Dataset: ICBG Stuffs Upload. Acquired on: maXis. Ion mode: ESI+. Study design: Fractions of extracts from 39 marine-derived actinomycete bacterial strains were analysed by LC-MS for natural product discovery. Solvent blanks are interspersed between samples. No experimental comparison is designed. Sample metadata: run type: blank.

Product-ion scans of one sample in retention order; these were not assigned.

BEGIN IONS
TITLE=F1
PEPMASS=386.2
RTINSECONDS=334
114.1 485
118.0 396
125.1 406
126.1 386
146.9 386
159.0 445
183.1 712
197.1 495
197.7 485
201.1 692
202.1 465
215.0 386
219.1 386
234.9 504
237.1 999
244.1 435
280.9 475
324.4 406
END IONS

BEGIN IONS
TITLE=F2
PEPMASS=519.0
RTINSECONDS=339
68.2 484
192.1 504
219.1 999
258.9 525
264.5 545
288.9 424
296.2 504
331.8 545
346.8 424
350.9 434
383.1 424
393.9 474
395.5 525
396.0 464
400.8 474
402.3 555
403.9 504
458.3 414
END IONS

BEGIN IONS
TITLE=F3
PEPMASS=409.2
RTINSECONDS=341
105.1 81
120.2 78
148.1 76
183.5 92
227.1 79
239.9 113
264.0 76
278.9 74
289.1 105
293.1 84
301.2 92
310.9 91
312.0 73
321.2 95
355.4 81
365.9 79
381.1 84
409.2 999
END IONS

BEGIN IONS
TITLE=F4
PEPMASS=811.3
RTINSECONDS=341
98.6 38
101.3 37
157.0 55
189.0 47
237.0 36
347.8 47
370.6 48
382.1 38
385.9 45
405.2 42
418.4 43
425.1 999
426.1 274
426.2 38
427.1 138
428.1 57
584.2 46
692.0 40
END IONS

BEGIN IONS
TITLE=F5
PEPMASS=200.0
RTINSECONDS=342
90.1 433
114.0 450
119.1 383
123.0 999
132.1 450
134.9 433
138.8 400
140.0 391
157.0 591
158.0 433
159.0 416
162.0 375
169.0 416
175.0 899
176.0 408
177.0 416
194.9 425
195.0 425
END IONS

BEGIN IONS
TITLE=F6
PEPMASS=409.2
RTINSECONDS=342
140.0 67
145.0 57
150.1 68
161.0 63
191.0 57
198.0 58
234.1 64
279.5 61
289.1 68
300.5 63
333.1 59
334.9 62
351.1 67
352.9 58
365.1 61
380.8 95
407.2 56
409.2 999
END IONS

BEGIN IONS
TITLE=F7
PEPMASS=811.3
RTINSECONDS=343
80.8 36
125.2 37
132.0 38
201.0 37
228.4 32
270.7 32
343.5 33
409.2 60
425.1 999
425.8 42
426.1 284
426.4 34
427.1 162
427.2 34
444.2 50
519.1 32
722.6 33
797.3 35
END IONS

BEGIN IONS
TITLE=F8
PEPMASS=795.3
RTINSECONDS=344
141.8 101
164.7 122
282.4 87
298.9 125
350.9 87
372.5 96
409.2 999
409.2 103
410.2 238
410.2 94
410.2 87
411.2 116
441.1 92
468.8 105
509.0 118
537.3 96
570.9 103
575.8 90
END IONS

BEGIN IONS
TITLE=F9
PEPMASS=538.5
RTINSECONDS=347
78.1 620
150.0 947
218.1 827
255.1 810
275.1 672
281.3 672
314.8 706
331.2 723
360.9 672
369.0 999
395.9 723
409.2 637
425.1 655
430.9 689
442.5 896
453.9 706
463.8 655
525.9 758
END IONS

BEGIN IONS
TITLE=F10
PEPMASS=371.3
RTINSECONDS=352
52.4 172
63.4 180
88.2 180
109.1 197
125.0 160
169.1 180
205.1 185
211.2 151
212.0 151
215.1 151
217.5 218
221.1 180
231.5 176
257.0 218
268.3 999
269.3 168
330.9 155
342.1 277
END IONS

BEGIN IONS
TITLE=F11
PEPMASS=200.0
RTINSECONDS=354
73.6 534
78.9 495
84.1 446
97.0 359
101.5 417
104.0 572
104.8 485
116.9 466
123.1 572
135.0 582
138.9 747
140.0 417
157.0 504
158.0 999
159.0 737
168.9 514
175.0 737
177.0 834
END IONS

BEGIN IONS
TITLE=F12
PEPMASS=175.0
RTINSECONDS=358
77.3 552
89.1 572
121.9 458
123.0 697
132.0 552
134.0 999
137.0 364
137.4 510
139.0 749
154.0 406
157.0 437
158.0 354
158.8 385
159.0 416
167.1 427
175.0 531
175.2 260
END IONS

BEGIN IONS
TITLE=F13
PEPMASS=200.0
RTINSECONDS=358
94.6 270
102.3 258
122.9 333
132.0 339
133.5 390
133.8 258
138.0 316
138.9 517
141.0 333
151.0 276
152.9 264
157.1 339
158.0 258
159.0 999
162.5 385
163.1 247
175.0 253
175.0 655
END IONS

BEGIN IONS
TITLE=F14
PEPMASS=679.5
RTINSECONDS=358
108.7 310
133.0 243
244.9 203
275.3 220
297.2 226
299.1 186
303.7 310
323.2 209
349.2 231
359.2 192
373.2 288
495.7 282
498.3 243
532.2 192
534.7 215
540.7 209
677.9 192
679.5 999
END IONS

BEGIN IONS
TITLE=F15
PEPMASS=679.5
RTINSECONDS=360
139.1 215
272.1 153
276.9 142
295.1 160
355.2 132
373.8 166
374.8 135
382.8 139
476.9 139
484.8 156
520.3 135
569.0 153
583.0 177
602.4 153
639.5 149
677.4 163
679.5 999
679.7 139
END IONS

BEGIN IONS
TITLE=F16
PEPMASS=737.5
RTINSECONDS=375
134.0 234
249.1 134
301.2 169
319.1 177
345.2 134
407.2 173
443.8 195
473.2 190
513.0 177
537.3 130
538.0 134
543.3 177
565.1 121
625.7 134
690.5 121
737.4 138
737.5 999
737.6 125
END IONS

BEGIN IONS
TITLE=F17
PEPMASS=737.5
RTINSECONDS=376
163.1 256
205.3 270
323.1 204
326.9 315
334.9 302
388.1 204
388.9 217
389.0 250
411.2 204
461.2 230
533.2 289
542.9 270
557.3 217
590.7 256
600.3 289
638.8 210
659.2 263
737.5 999
END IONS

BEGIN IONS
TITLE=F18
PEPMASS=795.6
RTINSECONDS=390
149.8 222
213.1 377
386.2 207
392.1 229
414.9 259
416.1 296
420.3 281
482.9 303
518.3 340
562.8 355
597.3 237
618.8 252
619.7 215
623.4 222
759.6 348
793.2 266
795.3 215
795.5 999
END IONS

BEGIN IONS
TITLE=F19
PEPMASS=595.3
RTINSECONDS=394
56.8 250
149.0 309
224.1 226
236.1 256
246.6 339
255.0 345
265.1 262
295.1 274
343.1 238
359.3 303
377.3 280
379.3 232
390.2 238
522.1 262
538.3 238
592.9 232
593.4 500
595.2 999
END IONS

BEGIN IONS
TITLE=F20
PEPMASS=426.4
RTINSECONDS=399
53.7 229
70.5 267
79.9 318
95.1 293
105.1 274
133.0 350
136.9 235
140.9 242
143.1 248
149.0 999
167.1 585
172.9 547
311.3 267
323.1 255
351.2 312
361.2 248
383.4 261
405.2 274
END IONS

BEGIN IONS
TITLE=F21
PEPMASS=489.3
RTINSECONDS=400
54.7 366
108.2 357
143.1 357
181.1 349
201.9 357
242.9 366
275.0 317
283.9 390
313.9 471
337.1 430
351.2 325
376.8 414
400.8 422
403.9 439
409.7 325
423.9 366
470.4 398
489.3 999
END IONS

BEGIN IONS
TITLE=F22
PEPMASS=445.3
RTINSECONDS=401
114.0 608
132.0 242
144.9 310
153.0 279
159.1 385
211.0 236
213.9 211
278.9 223
283.9 248
288.2 304
325.1 261
342.2 254
382.1 205
392.5 310
419.2 254
425.3 254
445.3 999
445.4 261
END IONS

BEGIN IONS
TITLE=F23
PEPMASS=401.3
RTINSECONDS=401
114.0 339
124.1 443
131.0 368
150.0 311
151.1 377
184.0 349
204.8 377
208.1 462
208.9 358
283.3 424
288.2 339
311.3 386
319.1 339
342.2 396
345.3 311
359.3 320
401.3 999
401.3 320
END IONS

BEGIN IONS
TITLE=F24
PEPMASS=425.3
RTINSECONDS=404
88.9 244
97.1 259
133.1 472
134.0 249
149.0 273
149.0 999
150.0 194
151.0 194
220.9 194
236.9 219
288.9 199
312.2 214
337.1 199
352.2 219
352.9 204
353.2 229
357.2 199
403.1 214
END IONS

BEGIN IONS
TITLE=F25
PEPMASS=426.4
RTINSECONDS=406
49.6 248
73.7 301
92.9 272
103.0 260
133.1 343
149.0 999
150.0 438
151.0 272
165.1 290
167.1 426
191.0 254
230.1 319
237.2 367
286.1 248
296.9 254
314.2 254
393.2 319
424.3 260
END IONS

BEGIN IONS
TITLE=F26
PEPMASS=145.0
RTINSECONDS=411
65.0 571
100.6 342
104.3 86
106.0 428
122.0 380
122.0 304
124.0 999
END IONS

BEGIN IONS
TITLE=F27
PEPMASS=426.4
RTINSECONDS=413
58.7 256
61.2 274
101.9 268
106.3 274
133.1 554
134.0 274
135.1 317
148.1 317
149.0 999
151.0 286
155.0 292
160.2 286
168.0 378
242.9 299
311.3 268
311.3 311
341.2 360
341.2 268
END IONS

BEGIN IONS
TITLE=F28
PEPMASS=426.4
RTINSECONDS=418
64.4 171
66.2 166
85.3 149
131.4 216
133.1 369
149.0 252
149.0 999
150.0 261
151.0 252
167.1 185
179.1 270
253.0 207
292.1 162
296.9 216
311.3 225
324.9 185
331.2 225
357.1 171
END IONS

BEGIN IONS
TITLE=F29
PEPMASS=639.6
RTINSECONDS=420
115.1 999
116.1 238
159.0 280
199.0 215
219.9 289
281.1 202
283.1 211
302.9 225
321.3 215
363.2 202
365.3 206
366.3 362
397.3 215
452.1 211
577.8 266
639.4 220
639.6 211
639.9 202
END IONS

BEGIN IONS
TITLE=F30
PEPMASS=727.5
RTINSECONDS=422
135.0 237
182.7 316
199.1 254
269.8 248
295.1 237
295.2 265
317.2 243
351.2 237
375.2 243
379.2 231
385.2 265
431.8 265
443.3 344
473.3 237
590.8 243
700.0 248
716.7 226
727.5 999
END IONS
